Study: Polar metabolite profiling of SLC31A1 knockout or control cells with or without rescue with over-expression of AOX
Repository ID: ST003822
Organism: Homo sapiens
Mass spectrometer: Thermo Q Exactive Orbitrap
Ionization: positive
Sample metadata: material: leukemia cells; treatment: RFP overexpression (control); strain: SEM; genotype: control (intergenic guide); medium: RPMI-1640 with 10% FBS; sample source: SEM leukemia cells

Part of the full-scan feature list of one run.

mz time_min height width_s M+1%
171.149 0.42 8.5e5 20 -
171.149 1.07 8.4e5 22 -
766.556 1.46 3.9e5 6 -
904.586 1.51 3.7e6 9 49
790.554 1.51 2.2e6 10 50
838.550 1.51 1.0e6 9 49
627.530 1.51 9.1e5 10 46
902.570 1.51 9.0e5 9 54
836.535 1.51 8.3e5 9 57
788.538 1.51 7.3e5 9 48
812.539 1.51 6.6e5 9 45
762.521 1.51 6.4e5 7 40
887.558 1.51 6.4e5 9 59
840.565 1.51 6.0e5 9 47
814.555 1.51 5.3e5 9 41
918.367 1.51 4.5e5 7 48
902.389 1.53 1.8e6 7 60
84.507 1.53 9.2e5 19 10
674.280 1.53 9.0e5 10 30
885.361 1.53 8.1e5 7 -
869.365 1.53 6.6e5 7 44
654.329 1.53 6.1e5 10 48
748.517 1.53 6.1e5 10 58
880.583 1.53 5.7e5 7 47
886.397 1.53 5.7e5 7 65
882.596 1.53 4.9e5 9 43
776.547 1.53 4.6e5 10 44
768.545 1.56 4.5e6 18 51
832.581 1.56 4.4e6 13 60
391.283 1.56 3.9e6 12 30
724.523 1.56 2.4e6 13 45
752.550 1.56 2.4e6 39 44
766.530 1.56 2.3e6 13 51
856.576 1.56 1.5e6 9 40
750.533 1.56 1.5e6 12 46
858.591 1.56 1.4e6 10 50
474.008 1.56 1.4e6 7 15
149.023 1.56 1.3e6 15 10
830.565 1.56 1.1e6 12 52
854.561 1.56 9.2e5 9 52
